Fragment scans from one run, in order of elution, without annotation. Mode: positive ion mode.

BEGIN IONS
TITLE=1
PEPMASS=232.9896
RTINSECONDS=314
111.0564 9
123.1056 6
135.0695 19
149.0924 12
170.9677 9
173.1142 12
175.2105 8
177.1293 5
187.1180 100
189.1162 16
191.0880 19
205.1473 84
215.1344 78
216.0344 7
END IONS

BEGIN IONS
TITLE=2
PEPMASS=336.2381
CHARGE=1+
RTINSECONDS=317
96.9679 8
99.1004 9
112.9133 9
123.0388 18
139.0780 11
140.1423 9
234.1425 6
259.0513 8
262.2686 33
273.1605 75
276.2745 12
308.3160 11
318.2151 100
319.2292 26
END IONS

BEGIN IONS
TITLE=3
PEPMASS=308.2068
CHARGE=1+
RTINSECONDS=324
99.0339 4
101.0047 24
135.0615 3
209.9178 6
236.0831 4
247.1323 4
248.1191 3
262.2063 4
263.1030 7
267.0513 3
272.2007 4
276.2291 3
290.1818 23
291.1388 100
END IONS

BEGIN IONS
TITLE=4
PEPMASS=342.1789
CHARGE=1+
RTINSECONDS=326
74.0714 5
197.1162 6
226.2269 10
235.2295 6
237.2679 7
242.2043 9
254.2144 7
266.3217 6
279.1801 23
284.2675 10
297.2955 100
310.2794 16
312.2862 6
325.2964 28
END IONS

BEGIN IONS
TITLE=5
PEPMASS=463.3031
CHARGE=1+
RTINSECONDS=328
171.1124 20
172.2183 17
292.2863 14
293.1572 12
334.4080 23
369.1856 19
384.3864 22
387.3364 14
400.3445 20
403.2529 34
405.3138 68
418.4136 12
445.3629 63
446.2068 100
END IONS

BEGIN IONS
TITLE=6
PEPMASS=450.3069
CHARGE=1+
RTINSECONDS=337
123.0996 33
137.0715 24
153.0844 18
292.2644 15
353.2698 29
369.1647 29
374.3305 22
387.2086 75
391.3163 15
392.3739 100
405.2604 53
408.2203 15
432.3333 45
433.3365 45
END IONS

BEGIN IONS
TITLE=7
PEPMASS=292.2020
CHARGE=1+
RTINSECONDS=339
125.0795 5
125.9710 6
207.1525 5
209.0746 100
218.0669 15
219.1133 5
233.1701 6
246.1094 4
247.1499 31
250.2178 6
256.2864 4
260.0859 4
274.1825 56
275.1729 12
END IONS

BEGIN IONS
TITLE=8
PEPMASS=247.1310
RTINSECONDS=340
134.9933 15
149.0422 21
151.0650 12
158.8619 6
173.1453 7
177.0647 8
187.0616 15
189.1603 30
201.1619 16
203.0518 9
205.0816 28
219.1538 34
229.0873 100
230.2048 12
END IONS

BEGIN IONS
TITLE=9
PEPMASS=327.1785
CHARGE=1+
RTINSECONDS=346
122.9957 44
136.9831 28
177.0719 48
195.0628 51
197.1012 20
235.1330 35
239.1128 28
250.9543 100
253.1360 86
267.1082 33
271.1473 25
282.3286 24
295.2413 20
309.2101 81
END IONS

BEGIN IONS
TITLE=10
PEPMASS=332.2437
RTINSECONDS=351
99.1339 8
109.0638 13
112.9788 33
151.1426 34
169.0902 100
211.1368 17
219.1699 9
256.2382 11
258.2792 22
269.2050 19
287.3081 25
300.2891 10
314.2984 43
315.2895 61
END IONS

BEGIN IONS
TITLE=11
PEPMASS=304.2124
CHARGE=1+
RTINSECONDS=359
111.1220 10
113.0880 17
125.1029 13
127.0591 10
139.1701 8
169.2183 35
185.0732 7
211.1149 100
233.2244 6
237.1979 26
251.2057 25
269.2734 46
286.2440 52
287.1769 67
END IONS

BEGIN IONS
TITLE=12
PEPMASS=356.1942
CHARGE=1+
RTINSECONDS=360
195.1461 1
216.1635 1
222.0055 1
272.0973 3
273.0807 1
275.3244 1
282.0829 1
300.1700 1
338.1424 1
343.9952 1
356.1935 100
END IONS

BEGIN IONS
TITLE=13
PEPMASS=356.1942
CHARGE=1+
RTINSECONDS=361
181.1161 21
228.1278 17
254.1233 17
255.1845 19
293.3528 21
296.2601 29
299.1522 18
300.1639 28
307.8442 14
310.3514 14
311.2443 63
326.0622 23
338.2797 92
339.2883 100
END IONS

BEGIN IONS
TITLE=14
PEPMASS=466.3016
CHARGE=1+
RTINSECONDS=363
112.9722 3
125.1695 2
137.0816 2
369.3280 3
385.4376 3
393.4334 6
403.3469 5
406.2916 2
408.3236 13
419.4346 10
421.3435 17
434.3706 2
448.3779 27
449.2251 100
END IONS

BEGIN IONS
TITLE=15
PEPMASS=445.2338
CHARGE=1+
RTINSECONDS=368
195.1091 11
197.1185 12
253.1837 12
255.1386 20
297.1785 12
313.1940 10
329.2622 23
369.1022 11
371.2934 19
385.1622 15
387.3027 12
427.3003 30
428.5190 38
429.1360 100
END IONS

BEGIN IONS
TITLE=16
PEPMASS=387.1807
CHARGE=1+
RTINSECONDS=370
96.9011 4
104.9967 100
118.9367 7
126.9417 17
144.9251 4
232.9874 7
245.0739 3
263.0146 18
265.0911 13
281.0820 46
299.1917 4
313.1240 4
369.2372 9
370.2389 5
END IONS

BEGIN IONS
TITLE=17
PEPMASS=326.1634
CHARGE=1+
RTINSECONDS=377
219.2000 38
221.2542 8
243.1676 19
244.1572 9
267.1991 13
268.1274 10
281.2113 100
290.3058 10
291.3601 15
294.2660 17
298.2735 9
307.2648 7
308.2795 81
309.2979 35
END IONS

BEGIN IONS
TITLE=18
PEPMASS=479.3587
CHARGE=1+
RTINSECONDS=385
292.1596 9
378.2958 3
388.2563 5
392.3302 43
403.3319 4
416.3060 5
419.4011 4
420.3561 3
421.2836 9
434.3682 22
435.1815 4
444.3713 7
461.4732 15
462.3129 100
END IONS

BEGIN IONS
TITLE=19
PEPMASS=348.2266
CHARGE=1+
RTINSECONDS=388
195.0440 5
258.2897 6
259.2709 7
264.2131 7
265.2051 26
274.2610 11
285.2823 15
290.2086 8
292.3018 27
293.3286 5
316.3613 8
320.2882 10
330.2272 100
331.2428 14
END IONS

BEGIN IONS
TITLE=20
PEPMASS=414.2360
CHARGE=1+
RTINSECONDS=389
88.0732 12
207.2136 10
299.3409 8
301.2285 6
313.1932 14
329.2934 8
330.3329 28
351.3654 37
368.2961 6
369.3497 33
379.4191 11
395.7510 14
396.4328 29
397.2904 100
END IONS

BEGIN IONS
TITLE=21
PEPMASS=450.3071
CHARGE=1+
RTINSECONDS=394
123.0040 13
292.2514 19
369.3356 53
372.3210 26
386.3690 13
387.3082 83
390.2364 19
392.3256 75
405.2622 21
414.2483 12
415.3467 14
418.3474 15
432.3845 70
433.4116 100
END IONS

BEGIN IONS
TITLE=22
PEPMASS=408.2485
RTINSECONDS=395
260.1548 1
292.1839 100
306.1621 1
308.2017 2
332.2235 27
345.2800 1
360.2411 12
361.2491 5
362.2334 8
363.2474 7
373.2603 2
390.2600 4
391.2640 6
END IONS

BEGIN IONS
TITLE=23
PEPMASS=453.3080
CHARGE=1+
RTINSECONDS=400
210.1854 14
227.2122 7
260.1522 7
288.1710 2
292.2021 20
318.1818 1
332.2334 7
360.2282 4
361.2361 17
372.2280 17
408.2492 100
417.3451 1
418.3304 1
END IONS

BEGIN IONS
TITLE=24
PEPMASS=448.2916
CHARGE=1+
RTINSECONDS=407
97.1288 8
99.0611 12
283.1262 43
290.2151 13
346.3277 10
385.3171 27
387.2962 17
388.2977 12
390.3818 26
403.2647 100
430.4520 51
431.3839 33
432.2213 24
439.9712 12
END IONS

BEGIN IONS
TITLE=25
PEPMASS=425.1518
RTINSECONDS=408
265.1678 16
277.3382 16
278.2623 17
279.2732 21
293.2888 22
326.2616 43
351.3213 32
365.3091 43
367.4049 29
380.2923 32
381.3987 15
390.3406 80
407.2928 76
408.3315 100
END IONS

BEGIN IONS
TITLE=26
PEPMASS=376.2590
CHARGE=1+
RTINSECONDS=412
209.1738 13
275.2082 4
277.2243 6
292.2978 11
293.1316 100
295.1397 15
302.1793 50
313.2179 26
319.2259 4
320.2184 11
330.2410 3
358.2535 98
359.2518 5
376.2555 77
END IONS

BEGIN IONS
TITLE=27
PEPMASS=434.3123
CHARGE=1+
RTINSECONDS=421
268.2147 6
282.0953 4
292.1826 7
370.2623 4
371.2862 7
376.2696 100
387.1535 10
388.1994 83
389.2010 77
392.3187 16
399.2233 4
402.2882 4
416.2394 28
425.0201 4
END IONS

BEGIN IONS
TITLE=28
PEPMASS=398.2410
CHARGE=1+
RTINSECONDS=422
88.1105 5
108.1439 2
317.3167 3
335.2920 3
338.3632 7
339.2711 3
340.2216 4
350.4020 3
353.2494 3
362.4350 6
366.2829 3
371.0706 5
380.1766 100
381.3434 36
END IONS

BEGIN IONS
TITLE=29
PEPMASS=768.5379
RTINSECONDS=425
376.4170 59
392.3685 23
393.2984 100
398.3245 15
627.0897 14
648.5999 19
651.5928 14
664.6838 19
670.4266 18
705.4221 15
710.6239 16
743.3417 18
750.4825 54
751.7838 58
END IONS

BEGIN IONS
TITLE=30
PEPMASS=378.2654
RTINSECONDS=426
209.1295 7
210.1279 6
293.2533 40
294.2332 100
295.2428 12
302.2555 13
303.2548 55
304.2933 9
358.4014 3
359.3424 88
360.3614 12
END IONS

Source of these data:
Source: Homo sapiens
MS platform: LTQ Orbitrap Velos
Preparation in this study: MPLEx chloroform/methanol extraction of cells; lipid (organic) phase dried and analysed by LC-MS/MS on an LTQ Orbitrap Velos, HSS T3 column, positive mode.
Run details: time: 0 h; material: primary lung fibroblasts; treatment: icMERS-CoV infection; method: lipidomics LC-MS/MS, positive mode, HSS T3, LTQ Orbitrap Velos
Title: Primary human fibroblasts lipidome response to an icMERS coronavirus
